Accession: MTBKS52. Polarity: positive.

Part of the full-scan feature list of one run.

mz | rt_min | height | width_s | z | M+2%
139.962 | 0.06 | 1.2e1 | 3 | - | -
118.941 | 0.12 | 1.3e1 | 7 | - | -
135.953 | 0.14 | 1.4e1 | 4 | - | -
159.967 | 0.14 | 1.3e1 | 3 | - | -
118.946 | 0.16 | 1.4e1 | 9 | - | -
117.933 | 0.20 | 2.5e1 | 4 | - | -
158.003 | 0.20 | 1.7e1 | 8 | - | -
143.958 | 0.26 | 2.8e1 | 3 | - | -
102.011 | 0.26 | 1.4e1 | 4 | - | -
186.964 | 0.28 | 3.1e1 | 5 | - | -
241.888 | 0.28 | 2.1e1 | 6 | - | -
139.961 | 0.28 | 1.1e1 | 5 | - | -
142.963 | 0.29 | 1.5e1 | 7 | - | -
135.948 | 0.30 | 1.8e1 | 14 | - | -
115.967 | 0.30 | 1.1e1 | 7 | - | -
130.968 | 0.31 | 6.0e1 | 26 | - | -
118.943 | 0.34 | 2.0e1 | 7 | - | -
145.929 | 0.35 | 2.2e1 | 6 | - | -
258.882 | 0.36 | 1.5e1 | 5 | - | -
158.004 | 0.38 | 1.5e1 | 8 | - | -
112.959 | 0.39 | 1.4e1 | 11 | - | -
139.022 | 0.41 | 1.1e1 | 4 | - | -
114.970 | 0.42 | 1.4e1 | 9 | - | -
186.956 | 0.49 | 2.6e1 | 16 | - | -
135.946 | 0.49 | 1.8e1 | 12 | - | -
145.931 | 0.51 | 3.5e1 | 6 | - | -
139.966 | 0.52 | 1.5e1 | 7 | - | -
113.965 | 0.56 | 6.3e1 | 9 | - | -
241.894 | 0.56 | 1.9e1 | 5 | - | -
143.959 | 0.57 | 3.1e1 | 15 | - | -
118.941 | 0.57 | 1.7e1 | 9 | - | -
158.003 | 0.57 | 1.6e1 | 5 | - | -
258.882 | 0.58 | 1.7e1 | 4 | - | -
142.963 | 0.58 | 1.5e1 | 4 | - | -
143.961 | 0.59 | 2.7e1 | 8 | - | -
145.935 | 0.60 | 3.5e1 | 8 | - | -
128.953 | 0.61 | 5.0e1 | 12 | - | -
115.964 | 0.61 | 1.2e1 | 5 | - | -
139.967 | 0.63 | 1.7e1 | 4 | - | -
128.951 | 0.64 | 4.4e1 | 5 | - | -
117.937 | 0.64 | 2.6e1 | 3 | - | -
146.165 | 0.68 | 6.8e1 | 4 | - | -
367.868 | 0.70 | 2.4e1 | 3 | - | -
156.012 | 0.70 | 2.0e1 | 3 | - | -
441.873 | 0.71 | 6.9e1 | 3 | - | -
498.905 | 0.71 | 6.8e1 | 4 | - | -
386.922 | 0.71 | 6.8e1 | 4 | - | -
614.870 | 0.71 | 6.1e1 | 4 | - | -
443.874 | 0.71 | 6.1e1 | 4 | - | -
100.026 | 0.71 | 6.0e1 | 5 | - | -
756.844 | 0.71 | 5.6e1 | 4 | - | -
497.912 | 0.71 | 5.4e1 | 4 | - | -
583.891 | 0.71 | 4.8e1 | 3 | - | -
898.809 | 0.71 | 3.9e1 | 4 | - | -
417.869 | 0.71 | 3.7e1 | 4 | - | -
185.962 | 0.71 | 3.3e1 | 3 | - | -
110.310 | 0.71 | 2.9e1 | 3 | - | -
110.264 | 0.72 | 6.5e1 | 3 | - | -
870.819 | 0.72 | 6.3e1 | 4 | - | -
754.859 | 0.72 | 6.2e1 | 4 | - | -
584.887 | 0.72 | 6.1e1 | 2 | - | -
726.864 | 0.72 | 5.2e1 | 3 | - | -
783.798 | 0.72 | 4.9e1 | 4 | - | -
784.823 | 0.72 | 4.8e1 | 3 | - | -
871.810 | 0.72 | 4.8e1 | 3 | - | -
529.870 | 0.72 | 4.7e1 | 4 | - | -
241.999 | 0.72 | 4.2e1 | 3 | - | -
758.823 | 0.72 | 3.9e1 | 3 | - | -
787.799 | 0.72 | 3.7e1 | 3 | - | -
105.005 | 0.72 | 3.6e1 | 4 | - | -
900.774 | 0.72 | 3.6e1 | 4 | - | -
867.831 | 0.72 | 2.9e1 | 3 | - | -
233.926 | 0.72 | 2.8e1 | 4 | - | -
897.803 | 0.72 | 2.4e1 | 3 | - | -
943.769 | 0.72 | 2.3e1 | 3 | - | -
815.783 | 0.72 | 2.2e1 | 3 | - | -
770.816 | 0.72 | 2.0e1 | 3 | - | -
1113.746 | 0.72 | 1.8e1 | 2 | - | -
1156.733 | 0.72 | 1.3e1 | 4 | - | -
256.939 | 0.73 | 6.1e1 | 3 | - | -
496.900 | 0.73 | 6.0e1 | 4 | - | -
869.819 | 0.73 | 5.6e1 | 4 | - | -
133.000 | 0.73 | 4.3e1 | 5 | - | -
899.788 | 0.73 | 4.2e1 | 3 | - | -
500.890 | 0.73 | 4.1e1 | 4 | - | -
585.873 | 0.73 | 3.7e1 | 3 | - | -
115.991 | 0.73 | 3.7e1 | 4 | - | -
637.818 | 0.73 | 2.9e1 | 2 | - | -
873.789 | 0.73 | 2.7e1 | 3 | - | -
942.781 | 0.73 | 2.0e1 | 3 | - | -
113.014 | 0.73 | 1.7e1 | 3 | - | -
930.746 | 0.73 | 1.6e1 | 4 | - | -
215.916 | 0.74 | 6.7e1 | 5 | - | -
298.941 | 0.74 | 4.0e1 | 4 | - | -
123.042 | 0.74 | 3.8e1 | 5 | - | -
682.814 | 0.74 | 3.3e1 | 4 | - | -
537.879 | 0.74 | 1.9e1 | 3 | - | -
1045.781 | 0.74 | 1.2e1 | 3 | - | -
804.558 | 0.79 | 6.3e1 | 2 | - | -
187.033 | 0.84 | 4.9e1 | 3 | - | -
120.067 | 0.85 | 5.1e1 | 6 | - | -
131.053 | 0.85 | 5.6e1 | 3 | - | -
277.031 | 0.87 | 2.2e1 | 2 | - | -
203.053 | 0.88 | 4.9e1 | 4 | - | -
134.046 | 0.91 | 6.6e1 | 11 | - | -
265.017 | 0.91 | 6.4e1 | 7 | - | -
117.075 | 0.91 | 5.5e1 | 2 | - | -
187.106 | 0.92 | 4.1e1 | 3 | - | -
337.090 | 0.93 | 6.4e1 | 3 | - | -
1750.524 | 0.93 | 6.3e1 | 2 | - | -
1579.478 | 0.93 | 5.7e1 | 2 | - | -
462.185 | 0.93 | 5.2e1 | 3 | - | -
696.209 | 0.93 | 4.6e1 | 2 | - | -
1409.416 | 0.93 | 4.5e1 | 3 | - | -
475.176 | 0.93 | 2.9e1 | 2 | - | -
1407.902 | 0.93 | 2.8e1 | 3 | - | -
613.149 | 0.94 | 5.4e1 | 4 | - | -
739.155 | 0.94 | 5.1e1 | 5 | - | -
152.060 | 0.94 | 3.9e1 | 2 | - | -
525.660 | 0.94 | 3.3e1 | 2 | - | -
738.147 | 0.95 | 6.4e1 | 3 | - | -
728.144 | 0.95 | 4.5e1 | 3 | - | -
354.102 | 0.95 | 2.4e1 | 4 | - | -
264.022 | 0.96 | 5.9e1 | 3 | - | -
1202.228 | 0.96 | 2.8e1 | 3 | 1 | -
805.179 | 0.96 | 4.5e1 | 9 | - | -
519.003 | 0.96 | 3.7e1 | 3 | - | -
210.946 | 0.97 | 3.3e1 | 11 | - | -
305.132 | 0.97 | 2.7e1 | 9 | - | -
569.108 | 0.98 | 3.2e1 | 4 | - | -
1069.066 | 0.98 | 1.2e1 | 3 | - | -
995.027 | 0.99 | 2.0e1 | 4 | - | -
279.036 | 1.00 | 3.8e1 | 5 | - | -
897.070 | 1.00 | 3.1e1 | 8 | - | -
862.110 | 1.00 | 1.2e1 | 4 | - | -
553.048 | 1.01 | 3.6e1 | 5 | - | -
293.061 | 1.01 | 3.2e1 | 5 | - | -
499.107 | 1.01 | 3.1e1 | 14 | 1 | -
215.020 | 1.01 | 1.6e1 | 5 | - | -
138.058 | 1.01 | 2.2e1 | 9 | - | -
652.934 | 1.01 | 2.2e1 | 6 | - | -
798.106 | 1.01 | 1.4e1 | 3 | - | -
1015.034 | 1.01 | 1.2e1 | 3 | - | -
499.116 | 1.03 | 3.9e1 | 4 | 1 | -
363.007 | 1.03 | 1.2e1 | 4 | - | -
463.065 | 1.04 | 2.9e1 | 5 | - | -
354.094 | 1.04 | 1.5e1 | 3 | - | -
457.002 | 1.04 | 1.4e1 | 5 | - | -
265.016 | 1.05 | 4.1e1 | 10 | - | -
739.150 | 1.05 | 3.2e1 | 6 | - | -
874.078 | 1.05 | 2.4e1 | 5 | - | -
385.091 | 1.05 | 2.1e1 | 5 | - | -
433.016 | 1.05 | 2.0e1 | 8 | - | -
145.051 | 1.05 | 2.0e1 | 8 | - | -
495.013 | 1.06 | 3.3e1 | 6 | - | -
837.128 | 1.06 | 2.7e1 | 6 | - | -
738.146 | 1.06 | 2.1e1 | 5 | - | -
912.044 | 1.06 | 1.7e1 | 6 | - | -
133.059 | 1.06 | 1.7e1 | 4 | - | -
806.170 | 1.06 | 1.2e1 | 7 | - | -
384.077 | 1.07 | 5.1e1 | 4 | - | -
396.033 | 1.07 | 4.8e1 | 5 | - | -
836.124 | 1.07 | 2.7e1 | 4 | - | -
558.089 | 1.07 | 2.1e1 | 5 | - | -
1065.287 | 1.07 | 1.2e1 | 3 | - | -
531.063 | 1.07 | 2.3e1 | 6 | - | -
141.958 | 1.07 | 1.8e1 | 5 | - | -
397.035 | 1.08 | 2.1e1 | 5 | - | -
335.067 | 1.08 | 2.0e1 | 4 | - | -
576.101 | 1.08 | 1.6e1 | 5 | - | -
247.046 | 1.09 | 5.4e1 | 14 | - | -
261.052 | 1.09 | 2.5e1 | 5 | - | -
184.075 | 1.10 | 1.4e1 | 7 | - | -
349.066 | 1.10 | 1.2e1 | 8 | - | -
275.991 | 1.12 | 3.3e1 | 6 | - | -
215.016 | 1.12 | 1.4e1 | 3 | - | -
322.970 | 1.13 | 3.0e1 | 3 | - | -
113.962 | 1.13 | 1.6e1 | 6 | - | -
115.039 | 1.13 | 1.6e1 | 6 | - | -
130.970 | 1.13 | 1.3e1 | 7 | - | -
324.015 | 1.14 | 1.3e1 | 4 | - | -
116.073 | 1.15 | 1.5e1 | 3 | - | -
118.086 | 1.16 | 2.6e1 | 3 | - | -
322.976 | 1.17 | 3.0e1 | 4 | - | -
588.079 | 1.17 | 2.1e1 | 5 | - | -
165.054 | 1.18 | 2.9e1 | 7 | - | -
123.046 | 1.18 | 2.9e1 | 8 | - | -
258.114 | 1.18 | 1.2e1 | 3 | - | -
169.009 | 1.19 | 1.4e1 | 5 | - | -
230.993 | 1.20 | 6.0e1 | 11 | - | -
268.952 | 1.20 | 2.4e1 | 5 | - | -
557.128 | 1.20 | 1.7e1 | 6 | - | -
133.034 | 1.20 | 1.5e1 | 6 | - | -
384.076 | 1.21 | 1.5e1 | 4 | - | -
189.038 | 1.22 | 2.1e1 | 10 | - | -
277.113 | 1.23 | 3.2e1 | 4 | - | -
129.018 | 1.24 | 5.2e1 | 7 | - | -
325.045 | 1.24 | 4.2e1 | 4 | - | -
589.066 | 1.24 | 2.5e1 | 11 | - | -
215.017 | 1.24 | 2.3e1 | 5 | - | -
